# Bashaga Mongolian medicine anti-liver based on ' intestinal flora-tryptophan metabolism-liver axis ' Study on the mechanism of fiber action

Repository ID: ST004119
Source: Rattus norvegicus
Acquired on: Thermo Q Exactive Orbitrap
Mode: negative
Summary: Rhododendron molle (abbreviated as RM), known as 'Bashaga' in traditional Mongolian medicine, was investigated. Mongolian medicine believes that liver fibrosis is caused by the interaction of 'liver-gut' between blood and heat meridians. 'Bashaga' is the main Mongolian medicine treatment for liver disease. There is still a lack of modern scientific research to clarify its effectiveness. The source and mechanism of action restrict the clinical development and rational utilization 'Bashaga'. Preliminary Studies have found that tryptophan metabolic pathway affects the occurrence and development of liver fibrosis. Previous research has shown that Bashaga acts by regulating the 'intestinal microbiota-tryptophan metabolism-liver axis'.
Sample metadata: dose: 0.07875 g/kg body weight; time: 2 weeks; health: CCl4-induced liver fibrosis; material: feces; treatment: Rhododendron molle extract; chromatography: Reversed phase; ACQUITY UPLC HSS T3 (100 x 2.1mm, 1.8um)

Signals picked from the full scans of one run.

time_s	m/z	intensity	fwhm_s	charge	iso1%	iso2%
5	309.8562	1.2e5	64	-	-	-
18	236.8777	2.8e4	13	-	-	-
20	299.2590	6.1e4	11	-	-	-
31	197.9058	3.6e4	58	-	-	-
33	223.8715	3.2e4	52	-	-	-
35	338.8940	3.4e4	30	-	-	-
38	118.9256	1.7e5	60	-	-	-
38	366.7763	5.5e4	54	-	-	-
38	246.8950	4.8e4	58	-	-	-
38	228.8663	4.5e4	54	-	-	-
38	253.8886	2.6e4	48	-	-	-
40	244.8966	6.1e4	61	-	-	-
40	341.8362	3.9e4	30	-	-	-
44	247.8922	1.9e5	61	-	-	-
51	195.8545	3.4e5	60	-	-	-
55	324.8458	8.2e4	64	-	-	-
57	320.8862	1.4e5	73	-	-	-
57	163.9278	1.3e5	65	-	-	-
57	393.7953	3.8e4	56	-	-	-
59	190.9277	4.0e5	68	-	-	-
59	102.9475	1.2e5	67	-	-	-
61	307.8559	2.3e5	66	-	-	-
61	136.9086	6.7e4	66	-	-	-
61	152.8940	6.0e4	43	-	-	-
61	336.8584	3.1e4	35	-	-	-
61	305.8403	2.8e4	28	-	-	-
64	197.8515	4.1e5	60	-	-	-
64	241.8987	2.9e5	63	-	-	-
64	341.7542	5.5e4	56	-	-	-
64	346.8111	2.7e4	43	-	-	-
66	224.9084	1.3e5	71	1	17	-
68	214.8794	3.8e5	60	-	-	-
68	164.9339	3.0e5	15	-	-	-
68	170.8323	2.3e5	47	-	-	-
68	292.8963	2.2e5	19	-	-	-
68	168.8860	2.1e5	65	-	-	-
68	189.8572	2.0e5	19	-	-	-
68	323.9292	1.8e5	6	-	-	-
68	265.8772	1.3e5	6	-	-	-
68	136.9389	1.2e5	17	-	-	-
68	153.8990	1.2e5	13	-	-	-
68	247.8988	1.1e5	11	-	-	-
68	323.8989	8.6e4	15	-	-	-
68	216.8762	7.8e4	9	-	-	-
68	185.9031	7.6e4	17	-	-	-
68	180.9180	5.4e4	28	-	-	-
70	304.9082	5.3e5	15	-	-	-
70	148.9486	4.5e5	8	-	-	-
70	389.8864	4.3e5	10	-	-	-
70	322.9166	4.0e5	10	-	-	-
70	230.9085	3.5e5	13	1	24	-
70	131.9832	3.5e5	13	-	-	-
70	278.9150	3.3e5	13	-	-	-
70	164.9629	3.2e5	10	-	-	-
70	489.9168	3.1e5	8	-	-	-
70	184.9025	2.7e5	13	-	-	-
70	280.9207	2.6e5	8	-	-	-
70	344.8892	2.5e5	8	-	-	-
70	321.8979	2.5e5	13	-	-	-
70	412.8641	2.5e5	8	-	-	-
70	316.8940	2.4e5	8	-	-	-
70	434.8664	2.4e5	8	-	-	-
70	266.9247	2.2e5	8	-	-	-
70	458.8693	2.2e5	8	-	-	-
70	428.8409	1.9e5	13	-	-	-
70	147.9727	1.8e5	13	-	-	-
70	294.8798	1.8e5	15	-	-	-
70	197.8890	1.5e5	19	-	-	-
70	131.9777	1.4e5	11	-	-	-
70	506.8741	1.2e5	8	-	-	-
70	167.9361	1.2e5	8	-	-	-
70	308.9054	9.1e4	15	-	-	-
72	390.9330	4.9e5	8	-	-	-
72	156.9618	4.8e5	11	-	-	-
72	427.9196	4.7e5	8	-	-	-
72	298.8836	4.4e5	8	-	-	-
72	270.9432	4.3e5	8	-	-	-
72	586.9046	4.0e5	8	-	-	-
72	428.9160	3.8e5	8	-	-	-
72	376.9101	3.4e5	8	-	-	-
72	293.9441	3.3e5	8	-	-	-
72	278.9077	2.9e5	13	-	-	-
72	476.9208	2.8e5	11	-	-	-
72	234.9348	2.7e5	8	-	-	-
72	236.9320	2.4e5	8	-	-	-
72	304.9150	2.4e5	10	-	-	-
72	392.8866	2.3e5	8	-	-	-
72	384.9235	2.1e5	8	-	-	-
72	165.9388	2.0e5	10	-	-	-
72	435.8832	2.0e5	8	-	-	-
72	292.9296	1.8e5	13	-	-	-
72	503.8663	1.8e5	8	-	-	-
72	299.8845	1.8e5	8	-	-	-
72	307.9246	1.8e5	13	-	-	-
72	216.9685	1.7e5	11	-	-	-
72	314.8613	1.6e5	10	-	-	-
72	300.8812	1.5e5	8	-	-	-
72	405.8638	1.3e5	10	-	-	-
72	293.9042	1.2e5	17	-	-	-
72	286.9208	1.2e5	11	-	-	-
